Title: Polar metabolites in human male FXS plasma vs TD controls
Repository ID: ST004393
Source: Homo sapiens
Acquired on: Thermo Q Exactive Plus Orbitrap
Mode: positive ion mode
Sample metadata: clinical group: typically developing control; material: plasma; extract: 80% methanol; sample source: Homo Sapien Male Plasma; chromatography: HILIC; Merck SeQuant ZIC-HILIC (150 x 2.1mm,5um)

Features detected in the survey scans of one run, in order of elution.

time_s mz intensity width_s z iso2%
904 966.608 8.1e4 38 - -
904 128.090 4.9e4 52 - -
904 188.092 4.6e4 41 - -
905 966.494 1.4e5 9 - -
905 739.889 1.2e5 12 - -
905 156.991 4.2e4 10 - -
907 169.133 4.9e4 9 - -
907 202.107 4.7e4 20 - -
910 915.683 1.1e5 10 - -
910 869.946 6.6e4 23 - -
910 136.076 5.2e4 23 - -
910 143.118 4.5e4 25 - -
910 172.133 4.1e4 16 - -
910 182.092 3.7e4 20 - -
911 112.112 5.2e4 80 - -
911 188.139 5.1e4 45 - -
913 915.523 1.0e5 10 - -
913 183.113 5.5e4 65 - -
913 225.144 4.6e4 14 - -
913 120.081 4.6e4 10 - -
913 142.105 4.2e4 17 - -
913 168.113 4.0e4 12 - -
916 118.091 6.7e4 22 - -
916 781.132 6.4e4 10 - -
916 94.065 5.5e4 78 - -
916 220.133 5.0e4 20 - -
916 123.060 4.8e4 12 - -
916 173.092 4.6e4 10 - -
918 966.551 1.3e5 14 - -
918 119.085 9.0e4 10 - -
918 198.123 4.7e4 10 - -
918 83.086 3.7e4 14 - -
920 239.160 4.9e4 12 - -
920 204.087 4.9e4 13 - -
921 156.991 4.8e4 25 - -
921 297.960 4.2e4 10 - -
921 140.082 4.1e4 19 - -
923 966.495 1.1e5 36 - -
923 759.885 1.1e5 17 - -
924 966.605 1.4e5 9 - -
924 781.049 9.5e4 10 - -
924 908.780 8.4e4 20 - -
924 199.108 5.3e4 32 - -
924 91.095 4.8e4 19 - -
924 96.064 4.7e4 16 - -
926 959.381 1.4e5 48 - -
926 959.270 8.5e4 12 - -
926 172.133 4.3e4 7 - -
927 909.044 9.9e4 19 - -
927 118.091 7.2e4 16 - -
927 170.129 6.1e4 6 - -
927 122.086 4.3e4 16 - -
927 310.114 3.9e4 12 - -
929 908.888 8.9e4 12 - -
930 74.099 7.5e4 16 - -
930 138.091 5.5e4 41 - -
930 206.067 3.7e4 14 - -
930 293.934 3.6e4 12 - -
931 97.040 5.3e4 22 - -
931 115.095 4.2e4 13 - -
931 128.107 3.9e4 10 - -
933 250.176 4.5e4 13 - -
934 959.326 7.0e4 16 - -
936 966.717 1.1e5 12 - -
936 915.731 6.0e4 13 - -
936 270.109 4.7e4 17 - -
936 239.160 4.4e4 46 - -
937 863.394 1.1e5 13 - -
939 203.006 5.0e4 30 - -
940 119.086 1.0e5 28 - -
940 161.165 5.2e4 48 - -
940 168.113 4.4e4 19 - -
940 95.086 3.5e4 6 - -
942 130.050 1.9e5 7 - -
942 147.076 1.3e5 6 - -
942 180.087 5.1e4 56 - -
942 208.144 5.0e4 9 - -
943 88.074 9.0e4 25 - -
943 118.091 5.7e4 20 - -
943 124.044 5.2e4 22 - -
944 206.025 6.2e4 7 - -
944 183.113 6.0e4 30 - -
946 143.118 4.1e4 6 - -
947 213.123 6.3e4 20 - -
947 126.066 4.1e4 9 - -
949 863.643 5.0e4 19 - -
949 278.903 3.9e4 17 - -
950 966.329 8.8e4 13 - -
950 142.105 4.9e4 32 - -
950 123.051 4.4e4 7 - -
950 237.163 4.1e4 13 - -
950 156.102 3.5e4 23 - -
952 156.990 4.5e4 12 - -
952 165.113 4.4e4 13 - -
955 375.013 5.4e4 26 - -
955 172.112 4.8e4 10 - -
956 118.091 5.4e4 9 - -
956 166.064 5.2e4 29 - -
956 187.144 4.8e4 13 - -
956 103.956 4.6e4 25 - -
958 239.149 5.2e4 48 - -
959 156.042 1.2e5 16 - -
959 119.086 1.1e5 17 - -
959 165.102 5.0e4 35 - -
959 272.185 4.7e4 42 - -
959 141.121 4.0e4 12 - -
960 192.138 4.0e4 10 - -
960 83.050 3.7e4 16 - -
962 966.662 9.1e4 9 - -
962 959.435 8.4e4 12 - -
962 167.118 4.3e4 23 - -
963 959.493 1.0e5 16 - -
965 198.123 4.6e4 33 - -
965 128.107 4.4e4 17 - -
965 186.076 3.8e4 14 - -
966 959.381 1.0e5 10 - -
966 115.095 5.1e4 14 - -
968 966.551 1.2e5 9 - -
968 107.061 6.4e4 58 - -
968 218.984 5.6e4 25 - -
968 87.056 4.7e4 10 - -
968 197.092 3.8e4 10 - -
969 250.176 4.4e4 10 - -
972 156.102 5.8e4 9 - -
972 187.144 5.2e4 16 - -
972 279.101 4.9e4 29 - -
972 211.107 4.4e4 9 - -
972 338.908 4.1e4 12 - -
973 229.118 4.6e4 12 - -
973 206.024 4.3e4 9 - -
976 233.914 5.1e4 14 - -
976 225.144 4.6e4 12 - -
978 210.112 4.2e4 12 - -
979 127.087 5.3e5 9 1 -
979 126.103 2.9e5 13 - -
